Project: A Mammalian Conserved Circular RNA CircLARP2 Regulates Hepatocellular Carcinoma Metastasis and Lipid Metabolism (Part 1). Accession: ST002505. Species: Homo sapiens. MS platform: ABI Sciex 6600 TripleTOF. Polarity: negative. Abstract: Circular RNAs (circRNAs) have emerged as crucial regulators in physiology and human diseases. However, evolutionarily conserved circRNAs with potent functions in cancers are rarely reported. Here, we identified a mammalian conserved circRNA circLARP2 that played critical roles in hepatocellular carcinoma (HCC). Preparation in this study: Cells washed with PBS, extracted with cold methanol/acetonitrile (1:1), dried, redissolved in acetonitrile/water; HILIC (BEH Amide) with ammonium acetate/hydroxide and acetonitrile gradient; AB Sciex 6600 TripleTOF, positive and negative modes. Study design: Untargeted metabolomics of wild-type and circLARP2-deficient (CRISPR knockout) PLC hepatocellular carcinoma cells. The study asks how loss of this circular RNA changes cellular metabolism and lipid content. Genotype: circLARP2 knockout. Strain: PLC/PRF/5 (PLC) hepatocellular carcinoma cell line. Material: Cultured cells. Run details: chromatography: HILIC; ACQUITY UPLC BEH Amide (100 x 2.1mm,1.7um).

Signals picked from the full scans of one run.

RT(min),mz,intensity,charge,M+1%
8.91,856.536,1.1e6,1,55
8.91,766.541,6.8e5,1,41
8.91,924.525,3.0e5,1,47
8.91,815.509,2.8e5,-,-
8.91,570.476,1.9e5,-,-
8.91,1506.073,1.6e5,1,66
8.91,918.506,1.6e5,1,68
8.91,778.520,1.6e5,1,75
8.91,1544.089,1.4e5,1,134
8.91,491.361,1.2e5,-,-
8.91,956.521,1.1e5,-,-
8.91,1532.088,1.0e5,1,88
8.93,894.551,4.8e5,1,47
8.93,900.579,2.9e5,1,51
8.93,990.601,2.5e5,1,56
8.93,784.553,2.5e5,-,-
8.93,962.537,1.4e5,-,-
8.93,804.578,1.3e5,-,-
8.93,1481.052,1.1e5,-,-
8.94,876.613,1.1e6,1,48
8.94,1204.648,3.8e5,1,77
8.94,618.453,2.1e5,1,31
8.94,1085.664,1.7e5,1,60
8.94,1760.168,1.0e5,-,-
8.96,804.483,9.4e5,1,42
8.96,1058.645,6.1e5,1,67
8.96,821.606,5.2e5,1,46
8.96,1152.629,1.7e5,1,91
8.96,866.453,1.6e5,-,-
8.96,969.614,1.2e5,-,-
8.96,1787.198,1.2e5,-,-
8.98,733.505,2.9e5,1,34
8.98,1090.652,2.4e5,1,62
8.98,858.572,2.2e5,-,-
8.98,719.450,2.0e5,1,44
8.98,872.469,2.0e5,1,51
8.98,724.495,1.8e5,-,-
8.98,1192.779,1.6e5,-,-
8.98,1198.630,1.5e5,1,62
8.98,1195.737,1.5e5,-,-
8.98,915.602,1.5e5,-,-
8.98,1771.234,1.3e5,-,-
8.98,906.551,1.3e5,-,-
8.99,1179.741,1.1e6,1,61
8.99,903.494,1.4e5,1,62
8.99,1247.727,1.4e5,-,-
8.99,566.481,1.2e5,-,-
8.99,1530.080,9.9e4,-,-
9.01,810.531,9.5e5,1,47
9.01,735.570,9.0e5,-,-
9.01,772.516,8.5e5,-,-
9.01,684.544,7.6e5,1,48
9.01,820.552,6.9e5,1,63
9.01,720.522,4.2e5,1,42
9.01,699.481,1.4e5,-,-
9.01,456.407,1.2e5,-,-
9.03,841.525,8.9e5,-,-
9.03,758.537,5.3e5,1,46
9.03,491.343,3.6e5,1,44
9.03,906.618,3.2e5,1,50
9.03,822.530,2.9e5,-,-
9.03,675.547,1.9e5,-,-
9.03,796.516,1.7e5,-,-
9.03,902.594,1.7e5,1,63
9.03,892.469,1.5e5,-,-
9.03,889.584,1.3e5,-,-
9.03,1556.096,1.1e5,-,-
9.05,927.525,9.4e5,1,58
9.05,760.552,6.7e5,1,38
9.05,680.490,4.2e5,1,35
9.05,716.571,3.4e5,1,46
9.05,864.580,3.2e5,1,57
9.05,780.579,2.7e5,1,39
9.05,844.528,1.2e5,-,-
9.06,830.497,8.3e5,1,46
9.06,550.486,6.2e5,1,25
9.06,986.539,5.2e5,1,48
9.06,977.542,5.1e5,1,60
9.06,596.492,3.8e5,1,49
9.06,1579.100,2.0e5,1,139
9.06,760.496,1.9e5,-,-
9.06,1135.714,1.4e5,-,-
9.06,645.472,1.2e5,-,-
9.08,980.521,3.7e5,1,63
9.08,1568.072,3.6e5,1,87
9.08,1665.102,3.5e5,-,-
9.08,840.536,2.9e5,-,-
9.08,1667.111,2.9e5,-,-
9.08,1273.768,2.3e5,1,72
9.08,1594.111,2.0e5,1,110
9.08,1632.125,1.7e5,-,-
9.08,746.538,1.5e5,-,-
9.08,863.549,1.5e5,-,-
9.10,1656.127,1.0e6,1,109
9.10,794.561,4.4e5,1,53
9.10,1692.120,1.9e5,-,-
9.10,1606.113,1.8e5,1,104
9.12,1465.083,4.2e5,1,80
9.12,1562.107,4.0e5,1,112
9.13,1518.127,1.3e6,1,86
9.13,877.529,6.5e5,1,60
9.13,1476.108,3.0e5,1,112
9.13,1491.115,2.0e5,-,-
9.15,747.174,8.8e5,-,-
9.15,674.514,4.1e5,-,-
9.15,1511.121,3.7e5,1,134
9.17,688.495,1.2e6,1,41
9.17,1588.122,9.1e5,1,90
9.17,694.485,7.6e5,-,-
9.17,644.468,5.1e5,-,-
9.17,687.879,3.7e5,-,-
9.18,747.211,1.0e6,-,-
9.18,764.557,3.5e5,-,-
9.20,912.570,1.2e6,1,44
9.20,737.540,8.7e5,1,43
9.20,724.495,7.3e5,1,44
9.20,772.589,3.9e5,-,-
9.21,674.479,8.5e5,1,40
9.21,1452.628,6.2e5,-,-
9.21,668.468,5.3e5,-,-
9.21,695.489,3.1e5,-,-
9.23,770.515,1.3e6,1,54
9.23,659.468,6.4e5,-,-
9.23,812.528,6.2e5,1,67
9.23,670.484,5.8e5,-,-
9.23,1530.146,5.4e5,1,54
9.23,217.829,3.2e5,-,-
9.24,1612.152,1.2e6,1,98
9.24,1582.111,7.4e5,1,96
9.24,765.578,7.0e5,-,-
9.24,265.149,5.0e5,-,-
9.24,1521.091,4.9e5,1,109
9.24,750.147,3.9e5,-,-
9.24,765.522,3.7e5,-,-
9.24,293.177,2.8e5,-,-
9.26,761.536,9.1e5,-,-
9.26,810.530,8.6e5,-,-
9.26,1537.104,8.5e5,-,-
9.26,974.607,6.9e5,-,-
9.26,899.566,4.7e5,-,-
9.26,311.021,3.3e5,-,-
9.26,944.567,3.2e5,-,-
9.27,1541.066,9.9e5,1,61
9.27,856.513,6.9e5,1,53
9.27,1638.165,4.2e5,1,105
9.29,1547.107,3.1e5,-,-
9.31,1566.081,8.5e5,-,-
9.31,746.537,4.6e5,-,-
9.31,1608.124,2.9e5,-,-
9.32,784.552,4.4e5,-,-
9.34,760.558,1.3e6,1,45
9.34,714.557,9.6e5,1,49
9.34,722.536,7.9e5,1,47
9.34,1576.082,5.8e5,1,115
9.34,734.538,5.5e5,-,-
9.34,1542.109,3.8e5,1,84
9.35,717.474,7.1e5,-,-
9.35,906.508,4.5e5,-,-
9.37,776.175,9.3e5,1,45
9.37,1505.133,8.6e5,1,79
9.39,886.034,5.9e5,-,-
9.39,1773.114,4.3e5,-,-
9.39,1596.114,3.4e5,-,-
9.39,217.825,3.3e5,-,-
9.40,953.540,8.9e5,1,47
9.40,838.592,4.2e5,-,-
9.42,1070.688,5.0e5,-,-
9.42,846.543,3.6e5,-,-
9.43,1494.060,1.2e6,1,98
9.43,659.516,6.8e5,-,-
9.43,508.475,5.2e5,-,-
9.43,324.120,3.0e5,-,-
9.45,837.587,1.2e6,-,-
9.45,899.569,1.1e6,1,69
9.45,1643.118,9.8e5,1,120
9.47,1492.064,7.5e5,1,86
9.47,743.488,3.8e5,-,-
9.48,864.577,7.4e5,1,64
9.48,803.155,4.5e5,-,-
9.48,758.513,3.3e5,-,-
9.48,894.551,3.2e5,-,-
9.50,802.980,9.6e5,1,55
9.50,673.484,8.7e5,1,38
9.50,1518.080,8.4e5,1,92
9.50,810.589,5.6e5,-,-
9.50,713.499,2.8e5,-,-
9.51,1546.091,1.2e6,1,119
9.51,1478.065,1.0e6,1,129
9.51,1628.116,3.7e5,-,-
9.51,782.499,2.3e5,-,-
9.53,802.130,7.0e5,1,49
9.53,748.560,6.9e5,-,-
9.53,786.568,5.4e5,-,-
9.54,1452.049,7.1e5,1,123
9.54,758.537,5.5e5,-,-
9.54,856.515,4.5e5,1,64
9.54,699.501,3.1e5,-,-
9.56,726.511,5.3e5,-,-
9.56,365.343,4.0e5,-,-
9.56,798.569,3.5e5,-,-
9.56,777.959,2.8e5,-,-
9.56,1637.165,1.9e5,-,-
9.59,1566.116,1.1e6,1,108
9.59,1496.092,5.1e5,-,-
9.59,890.579,3.2e5,-,-
9.61,534.491,8.2e5,1,39
9.61,761.582,7.9e5,1,53
9.61,1481.134,5.7e5,1,92
9.61,1523.111,5.5e5,-,-
9.61,780.579,5.4e5,-,-
9.61,902.555,5.1e5,-,-
9.61,767.555,4.3e5,-,-
9.61,1505.087,4.0e5,-,-
9.61,1544.098,3.4e5,-,-
9.62,773.537,1.1e6,-,-
9.64,1476.115,3.9e5,1,65
9.64,824.584,3.7e5,-,-
9.64,904.609,3.5e5,-,-
9.64,902.597,3.2e5,-,-
9.64,1539.150,2.9e5,1,131
9.64,772.553,1.9e5,-,-
9.65,1449.151,4.7e5,1,92
9.65,1454.168,3.9e5,1,77
9.65,536.505,2.6e5,-,-
9.65,749.209,2.2e5,-,-
9.67,1502.129,1.0e6,1,121
9.67,784.553,7.4e5,1,56
9.67,817.572,6.5e5,-,-
9.67,803.001,4.1e5,-,-
9.67,1631.117,2.4e5,1,94
9.67,1565.160,2.0e5,-,-
9.67,749.975,1.6e5,-,-
9.68,1618.146,5.9e5,1,114
9.68,1528.144,3.6e5,-,-
9.70,1533.163,6.5e5,-,-
9.70,862.631,6.3e5,1,72
9.70,1388.060,4.8e5,1,77
9.70,1393.081,3.7e5,1,80
9.70,824.547,3.0e5,-,-
9.70,233.155,1.3e5,-,-
9.72,1446.058,8.6e5,1,121
9.72,1644.160,3.1e5,1,149
9.72,723.519,2.8e5,-,-
9.72,1570.117,2.7e5,1,83
9.72,928.571,2.2e5,-,-
9.73,1472.074,1.0e6,1,100
9.73,761.556,8.6e5,-,-
9.73,1612.159,8.3e5,1,84
9.73,756.483,6.9e5,1,46
9.73,822.567,4.6e5,1,41
9.73,818.539,3.4e5,-,-
9.73,754.543,2.6e5,-,-
9.73,958.538,1.6e5,-,-
9.75,896.566,9.9e5,1,53
9.75,1429.021,4.6e5,-,-
9.75,658.484,3.1e5,-,-
9.75,217.820,1.5e5,-,-
9.76,899.569,1.2e6,1,55
9.76,1496.073,8.3e5,1,102
9.76,890.593,7.5e5,1,51
9.76,697.503,2.9e5,-,-
9.76,1475.083,1.6e5,-,-
9.78,1522.093,1.1e6,1,106
9.78,806.499,1.0e6,1,43
9.78,1478.027,5.3e5,1,75
9.78,1481.079,2.3e5,-,-
9.78,255.234,1.5e5,-,-
9.79,1530.094,6.7e5,1,90
9.79,1594.148,4.9e5,1,102
9.79,1492.098,3.8e5,1,86
9.79,1404.039,3.6e5,1,88
9.79,937.585,3.3e5,-,-
9.79,1622.162,2.9e5,-,-
9.79,1568.130,2.5e5,-,-
9.79,1458.057,2.4e5,-,-
9.81,701.563,1.1e6,1,46
9.81,904.570,5.5e5,1,56
9.81,1455.027,4.1e5,-,-
9.81,1430.036,3.9e5,1,80
9.81,1526.120,3.2e5,-,-
9.81,813.552,2.8e5,-,-
9.81,303.234,1.8e5,-,-
9.81,1629.173,1.8e5,-,-
9.81,844.469,1.6e5,-,-
9.83,955.555,2.4e5,1,55
9.83,1578.101,2.3e5,-,-
9.83,800.548,1.3e5,-,-
9.84,782.498,8.4e5,1,43
9.84,1504.046,4.0e5,1,86
9.84,1434.058,3.7e5,1,81
9.84,1603.087,2.2e5,-,-
9.84,1646.161,2.1e5,-,-
9.84,752.527,1.8e5,-,-
9.86,849.553,1.1e6,-,-
9.86,1484.075,5.0e5,1,81
9.86,848.547,2.9e5,-,-
9.86,874.630,2.2e5,-,-
9.88,832.513,1.2e6,1,51
9.88,1221.785,6.8e5,1,87
9.88,1582.138,5.3e5,1,116
9.88,920.635,4.9e5,-,-
9.88,1299.784,4.8e5,1,61
9.88,930.586,2.6e5,-,-
9.88,1653.106,1.9e5,-,-
9.88,1598.132,1.8e5,-,-
9.89,875.570,1.3e6,1,57
9.89,1548.114,1.1e6,1,92
9.89,867.598,3.3e5,-,-
9.89,1533.112,3.3e5,-,-
9.89,556.496,2.4e5,-,-
9.89,894.486,2.4e5,-,-
9.89,1647.179,2.1e5,-,-
9.89,281.250,1.6e5,-,-
9.91,1510.092,9.1e5,1,96
9.91,820.552,4.2e5,-,-
9.91,1608.154,2.7e5,-,-
9.92,1574.139,9.2e5,1,75
9.92,1544.130,4.5e5,-,-
9.92,770.566,3.7e5,-,-
9.92,1569.136,2.4e5,-,-
9.92,828.148,1.9e5,-,-
9.94,858.553,1.0e6,1,51
9.94,1506.109,9.6e5,1,91
9.94,1460.074,4.2e5,1,84
9.94,1546.134,3.0e5,-,-
9.96,1556.119,7.3e5,1,126
9.96,1482.115,6.5e5,1,90
9.96,790.163,4.1e5,-,-
9.96,821.557,3.4e5,-,-
9.97,1438.071,1.2e6,1,98
9.97,1512.081,1.2e6,1,99
9.97,790.980,4.1e5,-,-
9.97,864.562,2.5e5,-,-
9.97,1560.067,2.3e5,-,-
9.99,1436.868,5.8e5,1,62
9.99,327.234,5.3e5,-,-
9.99,1504.079,5.1e5,1,91
9.99,436.285,3.5e5,-,-
10.01,1410.852,5.0e5,1,70
10.01,876.473,4.3e5,1,50
10.01,1601.161,3.2e5,-,-
10.01,1516.017,2.8e5,-,-
10.02,1538.110,1.2e6,1,89
10.02,746.151,1.2e6,1,48
10.02,794.573,9.8e5,-,-
10.02,1561.072,2.4e5,-,-
10.02,491.362,1.8e5,-,-
10.04,1564.122,5.1e5,1,76
10.04,1562.143,3.8e5,1,117
10.04,1487.093,3.1e5,-,-
10.04,1559.126,2.2e5,-,-
10.05,1464.085,1.1e6,1,87
10.05,1488.074,6.5e5,1,117
10.05,877.579,2.2e5,-,-
10.05,217.815,2.2e5,-,-
10.05,838.554,2.1e5,-,-
10.05,293.177,1.9e5,-,-
10.07,840.579,1.1e6,1,59
10.07,522.491,1.0e6,1,33
10.07,726.511,9.2e5,1,33
10.07,1588.160,4.2e5,1,81
10.07,795.577,3.9e5,-,-
10.07,902.491,2.4e5,-,-
10.08,1544.113,1.1e6,1,107
10.08,866.595,1.0e6,1,71
10.08,1547.070,6.3e5,1,52
10.08,1512.104,3.2e5,1,117
10.08,860.586,1.6e5,-,-
10.10,1534.147,1.0e6,1,115
10.10,884.568,7.4e5,1,52
10.10,1137.730,4.2e5,1,54
10.10,824.605,4.2e5,-,-
10.10,1478.118,3.7e5,1,102
10.12,1480.139,1.0e6,1,91
10.12,1458.094,5.5e5,1,84
10.12,700.576,4.9e5,1,36
10.12,762.945,3.6e5,1,47
10.12,808.516,3.5e5,1,62
10.12,893.616,1.9e5,-,-
10.13,248.974,6.9e5,-,-
10.13,1508.123,6.5e5,-,-
10.13,1541.115,4.1e5,-,-
10.13,1504.138,4.1e5,1,97
10.13,1584.160,4.0e5,-,-
10.13,206.973,3.3e5,-,-
10.13,1573.165,2.9e5,-,-
10.13,922.583,2.3e5,-,-
10.13,1548.131,2.2e5,-,-
10.13,1528.135,1.6e5,-,-
10.15,1530.156,7.5e5,1,101
10.15,1560.151,3.0e5,1,74
10.15,235.926,2.8e5,-,-
10.15,762.171,2.8e5,-,-
10.15,1510.125,2.4e5,-,-
10.15,1207.772,2.0e5,-,-
10.15,217.809,1.6e5,-,-
10.15,892.529,1.4e5,-,-
10.16,830.553,7.9e5,1,45
10.16,1462.884,7.3e5,1,86
10.16,552.502,7.3e5,1,43
